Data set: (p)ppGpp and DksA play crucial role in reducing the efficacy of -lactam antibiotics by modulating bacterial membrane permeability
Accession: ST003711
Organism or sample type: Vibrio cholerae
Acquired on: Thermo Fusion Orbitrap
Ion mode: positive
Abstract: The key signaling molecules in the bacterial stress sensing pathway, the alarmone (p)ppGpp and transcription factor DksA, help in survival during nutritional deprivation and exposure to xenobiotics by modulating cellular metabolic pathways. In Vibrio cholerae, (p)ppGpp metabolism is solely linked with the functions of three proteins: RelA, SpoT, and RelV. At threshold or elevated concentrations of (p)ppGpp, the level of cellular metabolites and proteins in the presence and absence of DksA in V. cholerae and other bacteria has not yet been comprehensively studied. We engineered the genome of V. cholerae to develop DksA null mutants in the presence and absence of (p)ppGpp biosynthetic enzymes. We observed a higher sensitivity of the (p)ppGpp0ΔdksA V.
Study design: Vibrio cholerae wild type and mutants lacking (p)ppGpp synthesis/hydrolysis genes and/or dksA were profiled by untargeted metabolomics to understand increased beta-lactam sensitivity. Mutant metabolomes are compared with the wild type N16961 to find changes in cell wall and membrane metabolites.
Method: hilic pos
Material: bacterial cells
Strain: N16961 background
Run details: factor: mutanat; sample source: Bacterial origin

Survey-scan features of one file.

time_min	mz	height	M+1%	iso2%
1.55	297.1327	2.4e4	-	-
1.55	318.7196	2.2e4	-	-
1.55	218.9433	1.9e4	-	-
1.55	299.1983	1.6e4	-	-
1.55	392.6520	1.6e4	-	-
1.55	544.5117	1.6e4	-	-
1.55	340.6856	1.5e4	-	-
1.55	378.6751	1.4e4	-	-
1.55	562.4832	1.2e4	-	-
1.55	220.9016	8.2e3	-	-
1.55	423.6655	8.0e3	-	-
1.55	116.0707	7.5e3	-	-
1.55	571.5307	6.6e3	-	-
1.55	202.1802	6.4e3	-	-
1.55	694.3742	5.6e3	-	-
1.55	548.5066	5.3e3	-	-
1.58	114.8939	4.3e4	-	-
1.58	320.7167	3.5e4	-	-
1.58	470.5792	2.5e4	-	-
1.58	189.0524	2.4e4	-	-
1.58	486.5531	2.2e4	-	-
1.58	116.8910	2.0e4	-	-
1.58	363.7097	1.3e4	-	-
1.58	542.5143	1.2e4	-	-
1.58	546.5090	1.2e4	-	-
1.58	454.6050	1.1e4	-	-
1.58	439.6398	8.4e3	-	-
1.58	287.2219	7.5e3	-	-
1.58	904.3895	7.5e3	-	-
1.58	636.4160	7.5e3	-	-
1.58	79.9899	7.1e3	-	-
1.58	818.3592	6.7e3	-	-
1.58	692.3767	6.2e3	-	-
1.58	889.4518	6.1e3	-	-
1.58	899.4339	5.6e3	-	-
1.58	474.5740	5.4e3	-	-
1.61	262.7580	5.7e4	-	-
1.61	334.6934	4.2e4	-	-
1.61	408.6261	1.7e4	-	-
1.61	560.4857	1.6e4	-	-
1.61	287.7798	1.5e4	-	-
1.61	151.0965	1.5e4	-	-
1.61	213.8472	1.4e4	-	-
1.61	618.4444	1.4e4	-	-
1.61	361.7125	1.3e4	-	-
1.61	347.7358	1.2e4	-	-
1.61	248.7812	1.1e4	-	-
1.61	345.7385	1.1e4	-	-
1.61	251.9494	1.0e4	-	-
1.61	380.6726	1.0e4	-	-
1.61	271.8059	8.7e3	-	-
1.61	485.2577	8.3e3	-	-
1.61	430.2437	7.8e3	-	-
1.61	526.5406	7.3e3	-	-
1.61	564.4806	7.2e3	-	-
1.61	528.5379	7.1e3	-	-
1.61	159.1128	6.3e3	-	-
1.61	530.5353	5.8e3	-	-
1.61	98.9189	5.7e3	-	-
1.61	569.5334	5.5e3	-	-
1.61	172.1526	5.3e3	-	-
1.64	260.7609	5.1e4	-	-
1.64	186.8283	2.8e4	-	-
1.64	468.5818	2.4e4	-	-
1.64	244.7869	2.3e4	-	-
1.64	396.6466	2.2e4	-	-
1.64	139.9148	2.2e4	-	-
1.64	484.5559	2.2e4	-	-
1.64	322.7140	2.0e4	-	-
1.64	96.9219	1.8e4	-	-
1.64	488.5505	1.5e4	-	-
1.64	289.7771	1.5e4	-	-
1.64	69.0449	1.4e4	-	-
1.64	421.6684	1.1e4	-	-
1.64	466.5845	1.0e4	-	-
1.64	289.1414	1.0e4	-	-
1.64	452.6078	1.0e4	-	-
1.64	505.1835	8.6e3	-	-
1.64	497.5984	8.1e3	-	-
1.64	365.7073	7.9e3	-	-
1.64	495.6010	7.6e3	-	-
1.64	511.5749	7.6e3	-	-
1.64	104.0707	7.1e3	-	-
1.64	906.3868	6.9e3	-	-
1.64	908.3841	6.7e3	-	-
1.64	927.3164	6.6e3	-	-
1.64	866.5250	6.4e3	-	-
1.64	284.8053	6.3e3	-	-
1.64	108.0557	5.9e3	-	-
1.64	883.4599	5.9e3	-	-
1.64	309.2467	5.4e3	-	-
1.64	452.3219	5.4e3	-	-
1.67	188.8252	1.8e4	-	-
1.67	297.0584	1.7e4	-	-
1.67	864.5280	1.0e4	-	-
1.67	880.5023	9.0e3	-	-
1.67	887.4548	9.0e3	-	-
1.67	884.4966	7.4e3	-	-
1.67	862.5306	6.7e3	-	-
1.67	901.4317	6.0e3	-	-
1.67	241.1547	5.6e3	-	-
1.69	819.7110	2.7e4	-	-
1.69	838.6432	2.3e4	-	-
1.69	836.6460	1.7e4	-	-
1.69	840.6405	1.6e4	-	-
1.69	821.7081	1.5e4	-	-
1.69	801.7399	1.4e4	-	-
1.69	843.5986	1.4e4	-	-
1.69	822.6692	1.3e4	-	-
1.69	859.5726	1.3e4	-	-
1.69	861.5695	1.2e4	-	-
1.69	882.4989	1.1e4	-	-
1.69	863.5672	1.1e4	-	-
1.69	820.6717	1.0e4	-	-
1.69	857.5754	1.0e4	-	-
1.69	845.5961	1.0e4	-	-
1.69	842.6374	9.7e3	-	-
1.69	834.6490	9.2e3	-	-
1.69	824.6664	8.7e3	-	-
1.69	841.6013	7.3e3	-	-
1.69	215.1254	6.5e3	-	-
1.69	81.0449	6.0e3	-	-
1.69	300.2898	5.3e3	-	-
1.72	775.8549	7.9e4	-	-
1.72	777.8522	6.3e4	-	-
1.72	773.8582	5.5e4	-	-
1.72	779.8495	4.1e4	-	-
1.72	796.7845	3.9e4	-	-
1.72	798.7818	3.5e4	-	-
1.72	316.3211	3.5e4	-	-
1.72	794.7872	3.2e4	-	-
1.72	771.8610	2.8e4	-	-
1.72	817.7142	2.5e4	-	-
1.72	800.7792	2.3e4	-	-
1.72	176.0376	2.1e4	-	-
1.72	781.8465	1.8e4	-	-
1.72	815.7166	1.7e4	-	-
1.72	349.0546	1.7e4	-	-
1.72	738.9518	1.4e4	-	-
1.72	663.4538	1.0e4	-	-
1.72	803.7373	9.8e3	-	-
1.72	285.0982	8.9e3	-	-
1.72	263.1424	5.9e3	-	-
1.75	758.9199	4.8e4	-	-
1.75	750.9317	4.3e4	-	-
1.75	335.2541	3.7e4	-	-
1.75	288.2897	2.9e4	-	-
1.75	274.2176	2.5e4	-	-
1.75	760.9172	2.3e4	-	-
1.75	274.2303	2.0e4	-	-
1.75	583.4545	1.7e4	-	-
1.75	342.3731	1.6e4	-	-
1.75	574.9870	1.6e4	-	-
1.75	740.9488	1.2e4	-	-
1.75	233.0591	1.1e4	-	-
1.75	413.2172	7.2e3	-	-
1.75	480.2807	6.8e3	-	-
1.75	154.0863	6.5e3	-	-
1.75	116.0529	6.1e3	-	-
1.75	502.2437	5.7e3	-	-
1.75	346.2337	5.2e3	-	-
1.78	90.0551	3.0e4	-	-
1.78	362.3266	2.5e4	-	-
1.78	274.3166	2.1e4	-	-
1.78	572.9895	2.0e4	-	-
1.78	573.9883	1.3e4	-	-
1.78	895.0032	1.0e4	-	-
1.78	120.0656	9.1e3	-	-
1.78	340.1253	8.0e3	-	-
1.78	448.2543	6.6e3	-	-
1.78	187.1264	5.6e3	-	-
1.78	537.1658	5.5e3	-	-
1.78	133.0860	5.1e3	-	-
1.81	343.2956	3.4e4	-	-
1.81	260.2585	2.3e4	-	-
1.81	364.2611	2.1e4	-	-
1.81	273.0713	1.7e4	-	-
1.81	275.4851	1.7e4	-	-
1.81	248.2491	1.6e4	-	-
1.81	127.0503	9.5e3	-	-
1.81	259.0926	7.3e3	-	-
1.81	94.0322	5.5e3	-	-
1.81	464.9862	5.1e3	-	-
1.84	150.0550	7.7e4	-	-
1.84	314.3417	2.0e4	27	-
1.84	334.2952	6.4e3	-	-
1.87	137.0459	5.0e4	-	-
1.87	176.0918	3.6e4	-	-
1.87	255.2432	6.7e3	-	-
1.87	576.9842	5.8e3	-	-
1.90	286.3105	7.2e4	16	-
1.90	158.0812	2.0e4	-	-
1.90	247.2400	1.0e4	-	-
1.90	199.9699	9.3e3	-	-
1.90	680.9936	8.2e3	-	-
1.90	119.0856	5.3e3	-	-
1.93	170.0812	3.1e4	-	-
1.93	362.9740	1.6e4	-	-
1.93	376.3422	6.6e3	-	-
1.93	376.0152	6.2e3	-	-
1.93	313.2739	5.8e3	-	-
1.96	356.9825	2.1e4	-	-
1.96	494.3242	1.8e4	-	-
1.96	156.9840	1.5e4	-	-
1.96	307.9735	1.5e4	-	-
1.96	232.2272	1.2e4	-	-
1.96	411.9829	8.4e3	-	-
1.96	627.9905	7.6e3	-	-
1.96	727.5257	7.2e3	-	-
1.96	375.0167	7.2e3	-	-
1.96	205.0707	7.1e3	-	-
1.96	113.0346	7.0e3	-	-
1.96	167.0816	6.7e3	-	-
1.96	377.0138	6.3e3	-	-
1.99	739.9876	7.9e4	-	-
1.99	121.0397	5.7e4	-	-
1.99	720.0191	2.3e4	-	-
1.99	482.3245	1.9e4	-	-
1.99	144.0656	1.1e4	-	-
1.99	350.5122	9.6e3	-	-
1.99	163.1230	9.5e3	-	-
1.99	483.0203	9.3e3	-	-
1.99	482.0221	8.3e3	-	-
1.99	428.0201	7.3e3	-	-
2.02	518.2647	2.9e4	-	-
2.02	303.9793	1.5e4	-	-
2.02	108.9930	1.2e4	-	-
2.02	880.5444	1.1e4	-	-
2.02	197.9729	9.6e3	-	-
2.02	147.0765	8.6e3	-	-
2.02	311.2581	8.2e3	-	-
2.02	348.3109	8.0e3	-	-
2.02	618.5237	6.6e3	-	-
2.02	240.1079	6.3e3	-	-
2.02	309.9707	6.2e3	-	-
2.02	724.0138	5.5e3	-	-
2.05	392.0520	2.9e4	-	-
2.05	420.5507	2.7e4	-	-
2.05	722.5330	2.4e4	-	-
2.05	311.5487	2.3e4	-	-
2.05	474.5525	2.1e4	-	-
2.05	551.5604	1.4e4	-	-
2.05	984.0746	1.3e4	-	-
2.05	390.0550	1.2e4	-	-
2.05	526.5576	9.5e3	-	-
2.05	977.0857	9.0e3	-	-
2.05	436.2823	7.8e3	-	-
2.05	559.5296	7.5e3	-	-
2.05	743.9822	7.0e3	-	-
2.08	563.5236	4.7e4	-	-
2.08	564.5221	4.0e4	-	-
2.08	364.5520	4.0e4	-	-
2.08	728.0052	3.4e4	-	-
2.08	492.2487	3.3e4	27	-
2.08	716.0255	2.1e4	-	-
2.08	161.0921	1.8e4	-	-
2.08	505.0482	1.8e4	-	-
2.08	869.0806	1.7e4	-	-
2.08	886.5358	1.6e4	59	50
2.08	291.0382	1.5e4	-	-
2.08	548.0661	1.5e4	-	-
2.08	249.0704	9.2e3	-	-
2.08	550.5623	8.7e3	-	-
2.08	567.5181	6.7e3	-	-
2.08	415.9772	5.9e3	-	-
2.08	740.9850	5.5e3	-	-
2.11	389.0565	5.4e4	-	-
2.11	609.0575	5.3e4	27	40
2.11	471.5571	3.8e4	-	-
2.11	230.0468	3.8e4	-	-
2.11	870.0797	3.7e4	-	-
2.11	473.5540	3.6e4	-	-
2.11	723.5319	2.9e4	-	-
2.11	664.0576	2.8e4	-	-
2.11	819.0738	2.7e4	-	-
2.11	718.0221	2.4e4	-	-
2.11	884.5382	2.3e4	-	-
2.11	367.5476	2.1e4	-	-
2.11	337.0515	2.0e4	-	-
2.11	713.5666	1.7e4	-	-
2.11	416.5566	1.3e4	-	-
2.11	654.0734	1.2e4	-	-
2.11	722.0167	1.1e4	-	-
2.11	452.0449	1.1e4	-	-
2.11	871.5769	1.0e4	-	-
2.11	413.9801	9.8e3	-	-
2.11	349.5137	9.3e3	-	-
2.11	469.5599	8.8e3	-	-
2.11	711.5688	8.4e3	-	-
2.11	579.5609	8.0e3	-	-
2.11	716.5620	7.0e3	-	-
2.11	314.5443	6.5e3	-	-
2.11	284.0473	6.4e3	-	-
2.11	619.5224	6.1e3	-	-
2.11	929.0733	5.9e3	-	-
2.11	578.5617	5.6e3	-	-
2.11	563.0238	5.4e3	-	-
2.11	288.0054	5.2e3	-	-
2.14	660.0637	8.0e4	14	71
2.14	395.0477	7.0e4	-	-
2.14	181.0376	6.8e4	-	-
2.14	871.0780	6.2e4	-	-
2.14	603.0664	5.3e4	54	-
2.14	503.0511	5.0e4	-	-
2.14	365.5505	4.7e4	-	-
2.14	562.5250	4.6e4	-	-
2.14	442.0598	4.6e4	19	-
2.14	360.9773	4.5e4	-	-
2.14	339.0486	4.3e4	-	-
2.14	472.5556	4.2e4	-	-
2.14	418.5538	4.1e4	-	-
2.14	366.5490	4.0e4	-	-
2.14	419.5522	4.0e4	-	-
2.14	495.0629	3.7e4	-	-
2.14	450.0480	3.7e4	-	-
2.14	88.0637	3.6e4	-	-
2.14	561.5266	3.4e4	-	-
2.14	344.0415	3.3e4	-	-
2.14	565.5206	2.8e4	-	-
2.14	549.0648	2.6e4	-	-
2.14	417.5553	2.6e4	-	-
2.14	470.5584	2.6e4	-	-
2.14	71.0372	2.5e4	-	-
2.14	821.0703	2.5e4	22	82
2.14	724.5299	2.4e4	-	-
2.14	394.0489	2.4e4	-	-
2.14	980.0803	2.3e4	93	66
2.14	553.5573	2.2e4	-	-
2.14	397.0447	2.2e4	-	-
2.14	363.5535	2.1e4	-	-
2.14	725.5288	2.1e4	66	-
2.14	558.0515	2.1e4	-	-
2.14	341.0454	1.9e4	-	-
2.14	196.0671	1.8e4	-	-
2.14	712.5673	1.8e4	-	-
2.14	554.5557	1.8e4	-	-
2.14	194.0701	1.7e4	-	-
2.14	978.0833	1.7e4	95	-
2.14	817.0767	1.7e4	-	-
2.14	552.5589	1.7e4	-	-
2.14	874.5732	1.7e4	71	62
2.14	872.5759	1.6e4	-	-
2.14	312.5472	1.6e4	-	-
2.14	881.5430	1.6e4	-	-
2.14	421.5493	1.4e4	-	-
2.14	714.5638	1.4e4	-	-
2.14	310.5502	1.2e4	-	-
2.14	601.0693	1.2e4	-	-
2.14	475.5511	1.2e4	-	-
2.14	555.5545	1.2e4	-	-
2.14	525.5594	1.2e4	-	-
2.14	368.5461	1.1e4	-	-
2.14	286.0441	1.1e4	-	-
2.14	73.0343	1.0e4	-	-
2.14	825.0641	1.0e4	-	-
2.14	877.5691	9.7e3	-	-
2.14	348.5152	8.1e3	-	-
2.14	925.0796	8.0e3	72	-
2.14	617.5254	7.4e3	-	-
2.14	422.5479	7.3e3	-	-
2.14	521.9837	7.0e3	-	-
2.14	288.0412	7.0e3	-	-
2.14	399.0417	7.0e3	-	-
2.14	431.0155	6.8e3	-	-
2.14	613.0517	6.3e3	-	-
2.14	682.9905	6.3e3	-	-
2.17	232.0438	5.0e4	-	-
2.17	656.0698	4.2e4	-	-
2.17	234.0408	2.8e4	-	-
2.17	741.9844	2.7e4	-	-
2.17	883.5399	2.5e4	-	-
2.17	885.5367	2.3e4	-	-
2.17	882.5417	2.2e4	-	-
2.17	721.5342	2.2e4	-	-
2.17	566.5192	1.7e4	-	-
2.17	560.5281	1.6e4	-	-
2.17	725.0493	1.4e4	-	-
2.17	666.0546	1.3e4	-	-
2.17	313.5457	1.2e4	-	-
2.17	91.9665	1.2e4	-	-
2.17	720.5359	1.1e4	-	-
2.17	429.0184	1.0e4	-	-
2.17	815.0790	8.5e3	-	-
2.17	484.0186	7.4e3	-	-
2.17	710.5706	6.6e3	-	-
2.17	290.0025	5.7e3	-	-
2.20	305.9765	2.2e4	-	-
2.20	272.2948	1.6e4	-	-
2.20	714.0296	1.2e4	-	-
2.20	148.0428	1.2e4	-	-
2.20	616.5272	8.9e3	-	-
2.20	192.1747	8.0e3	-	-
2.23	358.9799	6.8e4	-	-
2.23	426.2617	6.7e4	19	-
2.23	246.0973	4.4e4	-	-
2.23	264.1078	2.9e4	-	-
2.23	734.9928	2.6e4	-	-
2.23	233.0591	1.6e4	-	-
2.23	316.2231	1.6e4	-	-
2.23	259.0926	1.4e4	-	-
